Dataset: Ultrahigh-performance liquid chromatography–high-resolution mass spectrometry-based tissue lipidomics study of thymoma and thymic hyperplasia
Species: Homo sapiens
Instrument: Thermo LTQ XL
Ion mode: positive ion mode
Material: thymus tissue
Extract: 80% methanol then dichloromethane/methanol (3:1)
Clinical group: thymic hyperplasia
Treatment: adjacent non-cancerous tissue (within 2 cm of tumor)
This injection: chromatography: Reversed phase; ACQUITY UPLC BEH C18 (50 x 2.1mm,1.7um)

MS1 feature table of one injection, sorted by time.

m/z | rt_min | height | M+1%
760.674 | 8.99 | 1.9e4 | -
603.501 | 8.99 | 1.6e4 | -
743.542 | 8.99 | 1.5e4 | -
852.505 | 8.99 | 1.3e4 | -
241.565 | 8.99 | 1.2e4 | -
214.090 | 8.99 | 1.1e4 | -
198.083 | 9.01 | 5.9e4 | -
759.612 | 9.01 | 2.8e4 | -
192.141 | 9.01 | 1.9e4 | -
608.524 | 9.02 | 1.5e4 | -
429.449 | 9.03 | 2.1e4 | -
768.658 | 9.03 | 1.7e4 | -
768.451 | 9.03 | 1.5e4 | -
663.454 | 9.03 | 1.4e4 | -
760.699 | 9.03 | 1.3e4 | -
811.561 | 9.03 | 1.2e4 | -
768.527 | 9.05 | 8.9e4 | 49
820.619 | 9.05 | 8.2e4 | 59
810.629 | 9.05 | 6.2e4 | -
758.608 | 9.05 | 5.6e4 | -
768.603 | 9.05 | 4.3e4 | 42
761.564 | 9.05 | 4.3e4 | -
769.519 | 9.05 | 3.0e4 | -
790.533 | 9.05 | 2.9e4 | 41
778.573 | 9.05 | 1.5e4 | -
882.605 | 9.06 | 9.2e4 | 55
198.087 | 9.06 | 4.9e4 | -
812.633 | 9.06 | 4.1e4 | -
768.486 | 9.06 | 2.8e4 | -
577.492 | 9.06 | 2.1e4 | -
820.583 | 9.06 | 1.7e4 | -
116.143 | 9.08 | 1.7e4 | -
768.642 | 9.08 | 1.4e4 | -
884.521 | 9.08 | 1.3e4 | -
782.605 | 9.09 | 1.7e4 | -
199.963 | 9.09 | 1.2e4 | -
848.557 | 9.11 | 1.2e4 | -
218.139 | 9.11 | 1.2e4 | -
787.803 | 9.11 | 1.1e4 | -
822.636 | 9.12 | 6.9e4 | -
280.163 | 9.12 | 1.1e4 | -
854.574 | 9.12 | 1.1e4 | -
198.085 | 9.14 | 4.0e4 | -
780.634 | 9.14 | 1.5e4 | -
786.847 | 9.14 | 1.5e4 | -
412.378 | 9.14 | 1.3e4 | -
833.584 | 9.14 | 1.1e4 | -
766.575 | 9.17 | 3.5e4 | -
932.620 | 9.17 | 1.7e4 | -
734.541 | 9.17 | 1.6e4 | -
250.956 | 9.17 | 1.2e4 | -
406.329 | 9.18 | 2.5e4 | -
627.501 | 9.18 | 1.7e4 | -
797.640 | 9.18 | 1.5e4 | -
797.591 | 9.18 | 1.1e4 | -
786.509 | 9.20 | 3.4e4 | -
811.657 | 9.20 | 2.0e4 | -
786.817 | 9.20 | 1.5e4 | -
430.408 | 9.21 | 2.1e4 | -
787.728 | 9.21 | 1.5e4 | -
763.532 | 9.21 | 1.2e4 | -
823.638 | 9.23 | 3.4e4 | 32
787.530 | 9.23 | 2.3e4 | -
810.573 | 9.23 | 1.5e4 | -
908.622 | 9.23 | 1.4e4 | -
358.368 | 9.23 | 1.2e4 | -
933.623 | 9.23 | 1.1e4 | -
787.642 | 9.24 | 5.5e4 | 29
791.581 | 9.24 | 3.5e4 | -
786.925 | 9.24 | 1.2e4 | -
902.568 | 9.24 | 1.2e4 | -
786.315 | 9.24 | 1.1e4 | -
768.529 | 9.26 | 1.9e4 | -
808.599 | 9.26 | 1.4e4 | -
735.548 | 9.26 | 1.2e4 | -
786.886 | 9.26 | 1.1e4 | -
786.709 | 9.27 | 3.5e4 | -
787.679 | 9.27 | 2.5e4 | -
786.738 | 9.27 | 2.2e4 | 51
788.632 | 9.27 | 1.8e4 | -
767.578 | 9.27 | 1.7e4 | -
740.557 | 9.27 | 1.6e4 | -
764.546 | 9.27 | 1.4e4 | -
787.478 | 9.27 | 1.3e4 | -
787.782 | 9.27 | 1.2e4 | -
1170.942 | 9.27 | 1.1e4 | -
199.955 | 9.29 | 2.8e4 | -
802.572 | 9.30 | 1.2e4 | -
199.949 | 9.32 | 2.1e4 | -
787.538 | 9.33 | 2.5e4 | -
338.331 | 9.33 | 1.4e4 | -
198.087 | 9.35 | 4.5e4 | -
786.683 | 9.35 | 4.5e4 | 49
786.519 | 9.35 | 3.7e4 | 54
786.440 | 9.35 | 1.5e4 | 112
627.513 | 9.35 | 1.3e4 | -
787.699 | 9.35 | 1.2e4 | -
813.710 | 9.35 | 1.1e4 | -
606.521 | 9.35 | 1.1e4 | -
756.555 | 9.35 | 1.1e4 | -
795.627 | 9.36 | 3.0e4 | -
776.613 | 9.36 | 1.9e4 | -
604.511 | 9.36 | 1.6e4 | -
790.497 | 9.36 | 1.2e4 | -
552.534 | 9.36 | 1.1e4 | -
315.517 | 9.36 | 1.1e4 | -
199.952 | 9.38 | 3.4e4 | -
812.649 | 9.39 | 7.7e4 | 54
787.584 | 9.39 | 7.4e4 | -
812.592 | 9.39 | 7.3e4 | -
790.589 | 9.39 | 4.2e4 | -
835.666 | 9.39 | 1.8e4 | 75
812.723 | 9.39 | 1.4e4 | -
761.559 | 9.39 | 1.2e4 | -
384.357 | 9.39 | 1.2e4 | -
812.581 | 9.40 | 7.2e4 | 52
812.558 | 9.40 | 6.1e4 | 41
744.534 | 9.40 | 5.1e4 | 27
812.669 | 9.40 | 4.6e4 | 60
790.527 | 9.40 | 3.4e4 | -
199.957 | 9.40 | 2.6e4 | -
790.505 | 9.40 | 1.8e4 | -
605.527 | 9.40 | 1.7e4 | -
791.617 | 9.40 | 1.1e4 | -
817.576 | 9.42 | 5.8e4 | -
812.660 | 9.42 | 5.5e4 | 50
812.689 | 9.42 | 3.7e4 | 40
813.540 | 9.42 | 3.2e4 | -
790.629 | 9.42 | 2.0e4 | -
812.472 | 9.42 | 1.5e4 | -
812.770 | 9.42 | 1.2e4 | -
771.576 | 9.43 | 3.4e4 | -
603.512 | 9.43 | 2.9e4 | -
744.476 | 9.43 | 1.4e4 | -
791.599 | 9.43 | 1.4e4 | -
932.620 | 9.43 | 1.3e4 | 59
860.523 | 9.43 | 1.2e4 | -
203.408 | 9.43 | 1.2e4 | -
792.545 | 9.43 | 1.1e4 | -
786.555 | 9.45 | 4.4e4 | -
813.596 | 9.45 | 4.1e4 | -
744.495 | 9.45 | 2.6e4 | -
744.507 | 9.45 | 2.6e4 | -
203.157 | 9.45 | 2.3e4 | -
966.258 | 9.45 | 1.6e4 | -
877.547 | 9.46 | 2.6e4 | -
604.501 | 9.46 | 2.2e4 | -
818.579 | 9.46 | 1.8e4 | -
813.687 | 9.46 | 1.8e4 | -
186.142 | 9.46 | 1.1e4 | -
785.654 | 9.48 | 4.8e4 | -
787.648 | 9.48 | 2.7e4 | -
603.502 | 9.48 | 2.3e4 | -
812.526 | 9.48 | 2.3e4 | -
768.522 | 9.48 | 1.3e4 | -
734.608 | 9.48 | 1.2e4 | -
777.611 | 9.49 | 1.7e4 | -
786.758 | 9.49 | 1.6e4 | -
812.463 | 9.49 | 1.3e4 | -
197.642 | 9.49 | 1.2e4 | -
812.696 | 9.51 | 3.4e4 | -
840.636 | 9.51 | 3.4e4 | -
790.636 | 9.51 | 1.8e4 | -
744.484 | 9.51 | 1.7e4 | -
780.581 | 9.52 | 2.4e4 | -
605.495 | 9.52 | 1.8e4 | -
767.541 | 9.52 | 1.3e4 | -
198.084 | 9.54 | 4.2e4 | -
813.546 | 9.54 | 3.3e4 | -
812.678 | 9.54 | 2.7e4 | -
787.540 | 9.54 | 1.9e4 | -
828.503 | 9.54 | 1.7e4 | -
799.798 | 9.54 | 1.7e4 | -
733.607 | 9.54 | 1.3e4 | -
772.613 | 9.55 | 8.3e4 | 14
787.660 | 9.55 | 1.1e4 | -
604.519 | 9.57 | 1.8e4 | -
914.610 | 9.57 | 1.5e4 | -
878.552 | 9.57 | 1.2e4 | -
797.651 | 9.58 | 9.3e4 | 46
603.498 | 9.58 | 2.2e4 | -
791.529 | 9.58 | 1.9e4 | -
966.285 | 9.58 | 1.3e4 | -
338.332 | 9.58 | 1.1e4 | -
825.618 | 9.60 | 4.6e4 | 30
198.082 | 9.60 | 4.5e4 | -
760.555 | 9.60 | 3.1e4 | -
605.513 | 9.60 | 2.6e4 | 54
790.606 | 9.60 | 2.4e4 | 41
803.662 | 9.60 | 1.7e4 | -
606.531 | 9.60 | 1.5e4 | -
788.631 | 9.60 | 1.5e4 | -
786.569 | 9.61 | 7.8e4 | -
812.545 | 9.61 | 6.3e4 | -
786.641 | 9.61 | 6.1e4 | -
720.562 | 9.61 | 3.1e4 | 45
786.676 | 9.61 | 2.5e4 | -
814.642 | 9.61 | 2.3e4 | -
384.357 | 9.61 | 1.7e4 | -
758.606 | 9.61 | 1.7e4 | -
604.508 | 9.63 | 2.0e4 | -
824.614 | 9.64 | 9.3e4 | -
605.530 | 9.64 | 1.8e4 | -
846.636 | 9.64 | 1.8e4 | 52
786.692 | 9.64 | 1.8e4 | -
966.264 | 9.64 | 1.2e4 | -
793.583 | 9.64 | 1.2e4 | -
787.654 | 9.64 | 1.1e4 | -
114.066 | 9.66 | 1.7e4 | -
760.556 | 9.69 | 2.1e4 | -
771.633 | 9.70 | 5.0e4 | -
634.540 | 9.70 | 4.5e4 | 51
760.622 | 9.70 | 2.4e4 | 46
721.617 | 9.70 | 2.0e4 | -
768.527 | 9.70 | 1.7e4 | -
721.627 | 9.70 | 1.2e4 | -
810.579 | 9.70 | 1.2e4 | -
720.642 | 9.70 | 1.2e4 | -
829.677 | 9.72 | 3.6e4 | 44
429.451 | 9.72 | 1.5e4 | -
186.654 | 9.72 | 1.1e4 | -
787.581 | 9.73 | 4.0e4 | -
720.653 | 9.73 | 1.1e4 | -
746.672 | 9.75 | 2.0e4 | 51
603.510 | 9.76 | 2.1e4 | -
966.251 | 9.78 | 1.2e4 | -
749.615 | 9.79 | 6.2e4 | -
775.623 | 9.79 | 1.5e4 | -
786.536 | 9.79 | 1.4e4 | -
661.559 | 9.81 | 1.9e4 | -
794.623 | 9.81 | 1.8e4 | -
769.607 | 9.81 | 1.2e4 | -
770.576 | 9.82 | 3.8e4 | -
199.953 | 9.82 | 2.6e4 | -
747.580 | 9.82 | 2.1e4 | -
198.082 | 9.84 | 3.0e4 | -
799.630 | 9.84 | 2.3e4 | -
788.626 | 9.84 | 1.9e4 | -
746.539 | 9.84 | 1.5e4 | -
843.592 | 9.84 | 1.3e4 | -
429.444 | 9.84 | 1.3e4 | -
754.575 | 9.85 | 1.0e5 | 49
584.524 | 9.85 | 2.4e4 | 54
804.573 | 9.85 | 2.3e4 | 41
767.687 | 9.85 | 1.8e4 | -
770.673 | 9.85 | 1.4e4 | -
812.686 | 9.85 | 1.3e4 | -
660.556 | 9.87 | 5.1e4 | -
524.539 | 9.87 | 3.1e4 | 28
786.575 | 9.88 | 3.1e4 | -
842.590 | 9.88 | 2.7e4 | -
771.585 | 9.88 | 2.7e4 | 51
771.645 | 9.88 | 2.3e4 | 54
775.624 | 9.88 | 1.6e4 | -
384.336 | 9.88 | 1.5e4 | -
797.663 | 9.88 | 1.3e4 | -
813.595 | 9.88 | 1.2e4 | -
793.587 | 9.88 | 1.1e4 | -
780.591 | 9.90 | 2.5e4 | 67
818.602 | 9.90 | 1.2e4 | -
811.667 | 9.91 | 2.5e4 | 44
773.608 | 9.91 | 2.4e4 | -
773.643 | 9.93 | 1.6e4 | -
198.080 | 9.94 | 2.5e4 | -
820.583 | 9.94 | 1.2e4 | -
406.329 | 9.96 | 7.2e4 | -
429.451 | 9.96 | 1.1e4 | -
813.664 | 9.96 | 1.1e4 | -
384.337 | 9.97 | 2.1e4 | -
890.662 | 9.97 | 1.1e4 | -
740.560 | 9.99 | 2.2e4 | 59
796.572 | 9.99 | 1.7e4 | -
882.605 | 10.00 | 1.3e4 | -
773.607 | 10.02 | 1.6e4 | -
752.529 | 10.02 | 1.3e4 | -
890.610 | 10.02 | 1.2e4 | 66
676.528 | 10.03 | 3.8e4 | -
797.645 | 10.03 | 2.4e4 | -
339.345 | 10.03 | 2.0e4 | -
770.537 | 10.03 | 1.9e4 | -
770.519 | 10.03 | 1.1e4 | -
814.641 | 10.05 | 1.7e4 | -
770.644 | 10.06 | 3.2e4 | -
770.635 | 10.08 | 4.3e4 | -
786.551 | 10.08 | 1.2e4 | 45
796.587 | 10.09 | 2.6e4 | -
677.531 | 10.09 | 1.3e4 | -
802.621 | 10.11 | 2.4e4 | -
770.537 | 10.11 | 2.0e4 | -
760.622 | 10.11 | 1.2e4 | -
848.651 | 10.12 | 6.2e4 | 57
753.587 | 10.14 | 3.7e4 | -
772.603 | 10.14 | 3.4e4 | -
198.077 | 10.14 | 3.2e4 | -
752.480 | 10.14 | 1.8e4 | -
839.662 | 10.14 | 1.4e4 | -
812.560 | 10.14 | 1.1e4 | -
188.142 | 10.15 | 1.9e4 | -
836.509 | 10.15 | 1.3e4 | 49
603.497 | 10.15 | 1.2e4 | -
966.311 | 10.15 | 1.1e4 | -
752.509 | 10.17 | 3.0e4 | 56
199.951 | 10.17 | 2.1e4 | -
781.581 | 10.18 | 1.8e4 | -
812.651 | 10.18 | 1.2e4 | -
778.606 | 10.18 | 1.1e4 | -
774.539 | 10.20 | 3.5e4 | 56
753.527 | 10.20 | 3.3e4 | -
702.572 | 10.20 | 2.7e4 | -
702.512 | 10.20 | 2.4e4 | 45
753.606 | 10.20 | 2.0e4 | -
734.548 | 10.20 | 1.8e4 | -
786.652 | 10.20 | 1.2e4 | -
787.641 | 10.21 | 1.2e4 | -
752.616 | 10.23 | 2.8e4 | 52
752.637 | 10.23 | 2.1e4 | -
753.516 | 10.23 | 1.8e4 | -
732.590 | 10.23 | 1.5e4 | -
752.660 | 10.23 | 1.3e4 | -
753.629 | 10.23 | 1.2e4 | -
273.494 | 10.26 | 1.4e4 | -
199.954 | 10.27 | 2.0e4 | -
702.523 | 10.27 | 1.6e4 | -
752.668 | 10.27 | 1.3e4 | -
429.481 | 10.27 | 1.3e4 | -
790.516 | 10.27 | 1.1e4 | -
798.637 | 10.29 | 6.0e4 | 64
732.554 | 10.29 | 5.7e4 | 36
746.569 | 10.29 | 2.8e4 | -
702.581 | 10.29 | 1.6e4 | -
734.540 | 10.29 | 1.6e4 | -
760.610 | 10.29 | 1.3e4 | -
113.107 | 10.32 | 1.5e4 | -
703.580 | 10.32 | 1.3e4 | -
838.598 | 10.32 | 1.1e4 | -
214.090 | 10.34 | 1.2e4 | -
429.477 | 10.34 | 1.1e4 | -
610.569 | 10.34 | 1.1e4 | -
847.689 | 10.34 | 1.1e4 | 73
752.585 | 10.37 | 3.3e4 | -
638.572 | 10.37 | 3.2e4 | 49
356.316 | 10.37 | 1.2e4 | -
752.628 | 10.37 | 1.1e4 | -
786.635 | 10.38 | 2.2e4 | -
199.948 | 10.38 | 1.9e4 | -
412.378 | 10.38 | 1.7e4 | -
786.643 | 10.38 | 1.6e4 | -
865.649 | 10.40 | 2.1e4 | 29
122.096 | 10.40 | 1.3e4 | -
338.331 | 10.40 | 1.2e4 | -
384.356 | 10.41 | 2.4e4 | -
610.560 | 10.41 | 1.5e4 | -
386.353 | 10.43 | 3.8e4 | -
198.083 | 10.46 | 2.0e4 | -
356.352 | 10.46 | 1.4e4 | -
813.642 | 10.46 | 1.1e4 | -
189.102 | 10.47 | 3.6e4 | -
804.588 | 10.47 | 2.3e4 | 57
228.196 | 10.49 | 3.3e4 | -
384.333 | 10.49 | 1.3e4 | -
770.555 | 10.49 | 1.2e4 | -
130.159 | 10.49 | 1.2e4 | -
778.595 | 10.49 | 1.1e4 | -
752.522 | 10.49 | 1.1e4 | -
422.303 | 10.50 | 4.5e4 | -
103.123 | 10.50 | 1.3e4 | -
641.511 | 10.52 | 1.0e5 | 30
664.587 | 10.52 | 7.0e4 | 40
734.603 | 10.52 | 1.8e4 | 54
198.079 | 10.53 | 2.0e4 | -
789.637 | 10.53 | 1.5e4 | -
382.331 | 10.55 | 2.9e4 | -
116.143 | 10.55 | 2.3e4 | -
767.686 | 10.55 | 1.8e4 | 48
330.337 | 10.55 | 1.5e4 | -
704.561 | 10.56 | 3.9e4 | 45
774.563 | 10.56 | 3.2e4 | 51
384.336 | 10.56 | 2.4e4 | 17
752.529 | 10.56 | 1.7e4 | -
786.573 | 10.56 | 1.4e4 | -
636.535 | 10.56 | 1.1e4 | -
384.360 | 10.58 | 1.7e4 | -
793.568 | 10.58 | 1.1e4 | -
358.368 | 10.60 | 1.5e4 | -
824.652 | 10.63 | 2.9e4 | 51
733.593 | 10.63 | 1.1e4 | -
842.590 | 10.64 | 1.5e4 | -
429.496 | 10.64 | 1.1e4 | -
755.579 | 10.66 | 9.0e4 | 18
752.540 | 10.66 | 1.8e4 | 58
566.550 | 10.67 | 1.1e5 | 29
780.590 | 10.67 | 5.9e4 | 43
728.530 | 10.67 | 5.9e4 | -
762.629 | 10.67 | 5.2e4 | -
762.541 | 10.67 | 2.5e4 | -
732.590 | 10.67 | 2.1e4 | -
786.675 | 10.67 | 2.1e4 | -
710.550 | 10.67 | 1.5e4 | -
728.517 | 10.70 | 3.4e4 | -
762.556 | 10.70 | 3.3e4 | 29
